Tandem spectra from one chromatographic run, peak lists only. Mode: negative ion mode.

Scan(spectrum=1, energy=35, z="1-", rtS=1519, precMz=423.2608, peaks=[(137.122,124),(199.158,158),(201.034,120),(202.879,61),(211.159,696),(216.880,61),(249.129,90),(251.190,182),(272.169,47),(273.274,204),(295.097,59),(308.223,999),(313.302,51),(331.296,565),(333.251,95),(347.166,94),(351.119,378),(361.171,51),(363.069,155),(364.288,65),(377.260,547),(378.913,224),(403.238,235),(404.299,72),(405.191,134),(406.255,76)])

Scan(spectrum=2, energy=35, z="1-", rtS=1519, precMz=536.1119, peaks=[(179.024,45),(196.962,60),(254.120,161),(272.188,28),(323.133,114),(341.175,174),(365.172,22),(373.137,327),(383.153,134),(389.233,33),(395.238,68),(401.070,29),(407.155,256),(408.370,35),(414.312,20),(426.327,60),(433.264,32),(434.280,31),(435.315,79),(440.222,37),(452.301,336),(458.261,34),(461.062,51),(466.245,27),(470.293,999),(484.155,213),(500.329,38),(502.199,472),(518.133,807)])

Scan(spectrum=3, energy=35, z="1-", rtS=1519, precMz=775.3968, peaks=[(451.095,945),(481.289,647),(487.937,237),(493.515,503),(495.908,462),(502.143,592),(627.792,302),(639.087,994),(664.237,999),(709.352,290),(732.325,349),(739.243,212)])

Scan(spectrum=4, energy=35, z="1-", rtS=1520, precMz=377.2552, peaks=[(304.323,60),(332.282,22),(361.329,363),(362.318,999)])

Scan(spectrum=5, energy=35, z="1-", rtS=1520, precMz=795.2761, peaks=[(397.174,505),(398.248,999),(517.213,22),(584.373,37),(600.079,22),(634.626,86),(648.048,96),(777.921,52)])

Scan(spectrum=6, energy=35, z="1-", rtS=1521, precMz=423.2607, peaks=[(120.970,110),(150.817,68),(166.991,86),(170.868,91),(172.907,82),(191.119,71),(195.010,57),(211.139,657),(215.275,127),(229.229,49),(261.026,155),(272.237,84),(273.144,173),(290.223,47),(295.176,169),(300.918,38),(306.215,262),(308.281,999),(309.147,275),(325.311,136),(326.102,82),(331.338,149),(335.111,126),(337.149,270),(360.891,67),(361.931,78),(363.375,112),(377.059,389),(379.251,443),(381.343,70),(391.143,57),(405.258,858)])

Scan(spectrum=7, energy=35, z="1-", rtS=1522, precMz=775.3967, peaks=[(563.159,388),(574.367,227),(583.104,151),(625.598,355),(691.934,642),(709.128,316),(710.240,622),(740.921,256),(757.341,667),(758.603,999)])

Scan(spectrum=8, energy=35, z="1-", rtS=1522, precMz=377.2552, peaks=[(304.313,57),(361.329,350),(362.327,999)])

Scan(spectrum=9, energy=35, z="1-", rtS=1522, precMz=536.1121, peaks=[(179.035,29),(197.107,69),(254.175,194),(272.122,40),(320.093,37),(323.177,95),(338.131,25),(341.252,252),(355.194,32),(357.242,62),(373.145,360),(382.155,38),(383.275,123),(389.074,38),(395.332,51),(401.321,29),(407.118,197),(408.230,50),(417.333,39),(426.318,57),(433.200,62),(434.213,49),(435.155,70),(440.276,34),(449.210,27),(451.357,38),(452.291,349),(458.279,120),(461.127,107),(466.238,47),(470.308,999),(474.264,43),(484.304,255),(500.092,64),(502.233,661),(518.207,930)])

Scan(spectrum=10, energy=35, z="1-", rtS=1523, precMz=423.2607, peaks=[(234.052,69),(272.091,27),(293.162,28),(302.011,34),(309.132,72),(309.998,50),(333.251,72),(339.178,999),(378.389,79),(380.339,27),(381.917,30),(406.162,68)])

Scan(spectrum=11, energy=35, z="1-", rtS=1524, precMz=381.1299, peaks=[(199.159,32),(201.165,105),(226.081,20),(243.209,100),(261.087,999),(273.080,65),(291.268,35),(319.302,25),(337.278,22),(363.198,225)])

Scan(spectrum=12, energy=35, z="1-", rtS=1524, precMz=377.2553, peaks=[(304.341,41),(361.361,337),(362.319,999)])

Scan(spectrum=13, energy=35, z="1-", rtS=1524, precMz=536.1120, peaks=[(179.024,48),(184.917,24),(230.935,23),(254.107,207),(272.192,55),(288.327,27),(320.091,47),(323.217,119),(338.390,27),(341.283,259),(360.073,24),(373.166,382),(383.255,145),(389.039,34),(395.241,68),(401.251,52),(407.069,297),(408.353,32),(414.305,53),(415.223,28),(417.152,26),(426.274,65),(434.328,41),(435.268,70),(440.292,47),(441.266,24),(452.266,373),(458.188,48),(461.053,55),(466.179,50),(470.297,999),(474.092,72),(484.251,281),(500.204,55),(502.223,564),(518.201,878)])

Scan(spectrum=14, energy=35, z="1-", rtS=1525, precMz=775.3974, peaks=[(468.251,352),(478.860,182),(562.149,147),(645.834,556),(710.054,999),(723.501,552),(729.408,135),(743.728,294),(757.011,283)])

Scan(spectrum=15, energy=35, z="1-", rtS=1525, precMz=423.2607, peaks=[(211.158,48),(212.240,134),(213.155,48),(242.015,56),(243.840,49),(257.904,90),(271.194,69),(303.143,45),(308.103,73),(309.137,272),(332.219,77),(333.201,44),(336.936,170),(339.108,999),(348.428,56),(359.932,64),(364.348,212),(378.005,274),(380.170,152),(392.297,80),(404.248,77),(406.261,234)])

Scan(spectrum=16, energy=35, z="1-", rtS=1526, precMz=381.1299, peaks=[(199.170,37),(201.136,97),(243.152,83),(261.113,999),(273.058,62),(291.186,29),(319.207,29),(337.154,22),(363.249,275)])

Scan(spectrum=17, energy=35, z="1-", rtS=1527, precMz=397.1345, peaks=[(112.944,61),(136.980,30),(139.070,28),(156.951,29),(160.833,101),(174.947,70),(176.908,71),(221.029,143),(222.078,114),(223.100,141),(237.227,28),(259.163,27),(294.715,20),(336.018,63),(337.319,49),(338.116,22),(339.262,140),(353.206,999),(363.281,20),(380.134,37),(381.155,316)])

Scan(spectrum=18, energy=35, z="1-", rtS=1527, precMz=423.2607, peaks=[(131.891,32),(138.114,43),(163.173,82),(167.912,28),(174.132,55),(199.220,82),(210.026,42),(211.175,106),(212.220,83),(240.844,99),(242.139,42),(296.213,49),(308.038,201),(309.217,331),(310.869,42),(320.088,28),(330.762,73),(332.038,181),(336.190,41),(339.191,999),(346.267,30),(347.793,288),(349.732,52),(363.964,259),(379.339,70),(380.150,142),(381.015,43),(390.469,47),(400.895,126),(404.095,242),(406.164,168),(407.361,68)])

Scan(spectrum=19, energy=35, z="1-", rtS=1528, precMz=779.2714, peaks=[(381.044,101),(397.187,999),(437.051,37),(449.674,122),(451.078,40),(579.413,50),(631.391,60),(659.162,24),(692.169,90),(704.846,59),(717.326,26),(733.708,35),(760.952,356),(763.519,33)])

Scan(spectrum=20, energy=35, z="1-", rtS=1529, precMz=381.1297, peaks=[(199.136,40),(201.107,110),(243.165,103),(261.095,999),(273.086,64),(291.134,28),(319.229,27),(337.255,28),(363.260,277)])

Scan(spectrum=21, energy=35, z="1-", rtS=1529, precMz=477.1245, peaks=[(138.959,115),(142.911,103),(151.016,95),(156.858,350),(160.818,139),(163.168,74),(171.103,88),(174.963,214),(177.056,90),(201.205,64),(217.046,244),(257.150,46),(258.892,83),(275.246,45),(277.126,473),(282.982,71),(287.100,143),(295.241,104),(301.126,304),(315.144,230),(319.190,226),(332.993,84),(337.212,999),(385.073,150),(388.889,54),(389.823,47),(415.339,56),(417.149,218),(427.230,127),(430.802,131),(432.323,136),(433.231,218),(441.194,55),(445.464,47),(458.686,124),(459.344,229)])

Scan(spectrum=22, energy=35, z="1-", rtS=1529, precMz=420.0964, peaks=[(171.005,38),(258.043,49),(333.081,999)])

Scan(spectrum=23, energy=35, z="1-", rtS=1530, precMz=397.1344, peaks=[(113.120,37),(136.979,57),(160.980,22),(175.123,33),(176.992,22),(221.156,87),(223.143,38),(281.253,45),(337.218,55),(338.065,24),(339.171,80),(353.295,999),(380.282,41),(381.311,162)])

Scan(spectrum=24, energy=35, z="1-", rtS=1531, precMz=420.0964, peaks=[(170.960,33),(258.078,50),(333.097,999)])

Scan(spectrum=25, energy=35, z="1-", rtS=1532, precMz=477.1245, peaks=[(139.060,62),(142.870,46),(157.008,160),(164.056,55),(170.950,42),(175.080,289),(177.225,49),(181.016,67),(193.020,67),(194.953,49),(198.997,54),(202.978,42),(217.008,304),(219.077,74),(237.261,39),(259.181,88),(277.198,413),(283.061,92),(287.165,145),(295.290,53),(301.163,229),(315.300,56),(319.098,81),(326.297,54),(337.133,999),(386.270,52),(391.241,45),(395.206,49),(413.111,60),(415.079,45),(417.405,220),(427.418,46),(432.288,183),(433.283,188),(458.352,65),(459.358,299)])

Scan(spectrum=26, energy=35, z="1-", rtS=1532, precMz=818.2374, peaks=[(257.250,67),(397.179,999),(398.411,145),(419.244,81),(522.134,39),(597.326,52),(643.443,22),(726.350,59),(735.962,67),(774.398,31),(799.544,54),(800.215,184),(802.720,160)])

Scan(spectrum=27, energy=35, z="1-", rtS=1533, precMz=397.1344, peaks=[(157.076,34),(161.019,37),(176.206,56),(177.127,28),(213.245,22),(221.206,79),(223.106,55),(236.198,29),(262.252,21),(263.210,37),(336.240,23),(337.218,85),(338.366,127),(339.185,73),(353.269,999),(380.337,107),(381.228,136)])

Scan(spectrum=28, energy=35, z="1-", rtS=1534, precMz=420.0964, peaks=[(171.050,25),(258.108,55),(333.080,999)])

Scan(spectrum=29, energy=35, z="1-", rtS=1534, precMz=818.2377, peaks=[(397.322,999),(398.191,57),(419.149,170),(495.836,61),(524.185,105),(542.792,37),(569.386,51),(671.374,23),(672.101,39),(676.544,24),(698.351,42),(756.255,47),(782.431,23),(799.396,65),(800.315,80)])

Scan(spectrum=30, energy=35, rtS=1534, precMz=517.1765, peaks=[(272.225,41),(306.215,34),(317.307,36),(397.201,174),(402.262,23),(407.166,30),(409.385,62),(425.264,34),(445.511,41),(457.672,25),(471.299,999),(473.040,21),(481.234,48),(507.710,25)])

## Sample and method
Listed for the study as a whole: Petroselinum crispum, blank sample
Instrument: LTQ-FT (Thermo Fisher Scientific)
Sample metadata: organism: Petroselinum crispum; cultivar: Paramount; tissue: root; treatment: cultivation shelf grown
Study: LC-MS analysis of parsley
Accession: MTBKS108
